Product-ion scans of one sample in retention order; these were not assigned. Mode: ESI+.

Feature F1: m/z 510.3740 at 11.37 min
mass/charge = 469.3315, 469.3137, 510.3758, 470.3450, 278.2206, 286.2002, 280.8325, 238.1759, 117.0944, 293.2077, 111.1134, 256.0779, 332.8969, 119.0905, 284.2778, 429.3375, 385.1824, 256.2135, 301.1730, 366.9012, 436.3949, 465.2879
Rel. Int. = 1000, 259, 248, 202, 196, 171, 128, 122, 101, 98, 89, 89, 89, 83, 83, 79, 76, 73, 73, 70, 70, 70

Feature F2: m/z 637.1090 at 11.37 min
mass/charge = 593.2929, 497.3181, 164.0100, 357.1537, 496.3308, 594.3853, 616.5208, 290.2670, 595.3207, 215.1390, 259.2103, 539.3794, 231.1815, 466.7865, 363.2798, 407.3758, 541.9213, 159.0721, 196.0952, 315.1814, 399.0274, 553.3797
Rel. Int. = 1000, 750, 725, 667, 565, 565, 565, 536, 439, 435, 435, 435, 391, 391, 377, 377, 377, 348, 348, 348, 348, 348

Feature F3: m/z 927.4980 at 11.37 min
mass/charge = 927.4841, 927.5092, 521.8619, 599.0966, 884.2316, 710.3815, 817.2489, 910.4128, 875.3188, 574.0531, 836.6624, 882.2758, 582.0261, 617.3312, 866.4267, 211.9852, 375.1793, 775.3868, 869.4366, 880.1655, 252.9613, 727.2374
Rel. Int. = 1000, 594, 136, 114, 105, 95, 64, 64, 59, 57, 52, 52, 50, 50, 50, 48, 48, 48, 45, 45, 43, 43

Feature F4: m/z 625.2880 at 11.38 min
mass/charge = 450.8823, 625.2875, 258.1709, 581.1957, 397.2149, 425.2597, 476.1551, 597.3342, 287.1477, 363.3591, 396.2076, 208.1552, 458.2722, 154.0511, 142.9489, 322.2592, 526.2700, 533.2386, 246.2435, 484.3698, 178.9851, 258.8227
Rel. Int. = 1000, 927, 660, 639, 596, 596, 596, 596, 575, 575, 575, 553, 553, 532, 511, 511, 511, 511, 490, 490, 468, 468

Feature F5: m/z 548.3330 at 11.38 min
mass/charge = 486.4180, 509.3127, 364.2324, 395.0905, 506.4145, 529.7537, 307.1844, 135.0890, 378.3393, 319.0711, 407.2596, 487.4397, 507.3095, 517.8173, 530.4074, 242.1050, 348.2633, 124.1269, 217.1635, 290.2119, 421.3316, 82.0677
Rel. Int. = 1000, 922, 647, 549, 549, 549, 529, 510, 490, 471, 471, 471, 471, 451, 451, 431, 431, 412, 412, 412, 412, 392

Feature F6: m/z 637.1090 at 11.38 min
mass/charge = 469.3552, 497.3186, 156.0845, 455.2863, 565.4110, 392.3087, 457.3246, 551.3904, 277.0624, 532.3961, 299.1798, 285.0930, 455.7430, 472.0460, 497.3497, 561.3591, 593.3016, 408.8363, 407.2711, 546.4169, 594.3541, 164.1057
Rel. Int. = 1000, 945, 654, 618, 545, 509, 509, 509, 473, 473, 454, 436, 436, 436, 436, 436, 436, 418, 400, 400, 400, 382

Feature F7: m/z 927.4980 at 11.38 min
mass/charge = 927.4869, 856.9805, 685.5085, 920.1884, 445.1985, 627.4561, 917.9698, 816.5585, 906.0428, 668.2837, 911.9245, 799.4255, 868.5697, 386.0886, 539.2532, 236.2087, 703.3166, 858.2870, 745.4622, 799.3563, 860.9489, 886.3474
Rel. Int. = 1000, 95, 71, 63, 55, 55, 55, 53, 50, 48, 48, 44, 44, 42, 42, 40, 40, 40, 38, 38, 38, 38

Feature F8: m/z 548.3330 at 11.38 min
mass/charge = 456.3087, 243.2149, 137.0580, 489.3856, 151.1404, 291.1489, 526.8243, 107.0889, 466.1741, 456.4062, 425.1577, 239.2426, 209.0823, 446.4738, 337.2627, 343.2938, 219.1038, 213.0465, 305.1974, 320.0524, 420.0040, 508.2752
Rel. Int. = 1000, 746, 493, 493, 448, 448, 448, 433, 433, 418, 403, 388, 358, 358, 343, 343, 328, 313, 313, 313, 313, 313

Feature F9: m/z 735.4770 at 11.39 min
mass/charge = 735.4796, 595.4569, 620.3990, 594.4561, 571.3261, 692.3497, 401.2455, 677.4658, 694.9478, 709.7898, 718.3668, 375.9409, 699.4556, 717.5637, 534.2986, 117.0968, 592.3514, 651.4218, 399.1552, 683.3721, 227.1129, 518.3065
Rel. Int. = 1000, 126, 124, 115, 106, 101, 81, 78, 78, 75, 75, 72, 72, 69, 63, 60, 60, 60, 57, 57, 55, 55

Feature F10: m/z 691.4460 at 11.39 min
mass/charge = 153.0981, 603.4694, 667.6149, 605.4360, 574.1030, 600.3026, 633.4654, 375.1861, 651.0825, 384.1359, 465.2614, 450.3205, 553.4217, 559.4007, 652.3503, 163.1443, 201.0828, 379.1893, 491.3004, 466.3260, 484.2022, 654.5843
Rel. Int. = 1000, 621, 586, 500, 465, 431, 431, 414, 414, 397, 397, 379, 379, 379, 379, 362, 362, 362, 362, 345, 345, 345

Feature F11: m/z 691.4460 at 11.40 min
mass/charge = 683.4020, 438.4121, 338.2304, 508.6075, 387.0653, 388.2172, 403.0201, 651.3732, 655.5849, 658.4081, 524.3416, 272.1466, 491.3109, 674.5378, 273.0744, 419.3155, 431.1451, 467.3138, 630.5224, 317.2124, 359.2370, 489.0225
Rel. Int. = 1000, 485, 470, 409, 394, 394, 394, 394, 394, 394, 379, 364, 364, 364, 333, 333, 333, 333, 333, 303, 303, 303

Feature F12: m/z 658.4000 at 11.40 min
mass/charge = 415.2777, 283.1746, 350.7581, 319.2819, 581.4409, 590.1389, 373.2430, 490.3466, 645.2186, 359.2039, 593.3242, 598.3983, 171.2042, 388.1742, 531.1666, 539.3206, 598.2922, 184.0713, 227.2043, 437.7792, 566.7966, 89.0600
Rel. Int. = 1000, 931, 621, 534, 517, 517, 500, 500, 483, 414, 379, 379, 362, 362, 362, 362, 362, 345, 345, 345, 345, 328

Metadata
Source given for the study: cover crops
Preparation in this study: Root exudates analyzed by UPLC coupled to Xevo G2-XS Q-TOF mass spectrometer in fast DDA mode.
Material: root exudate
Study: CoverCrop RootExudates LCMS/MS DDA
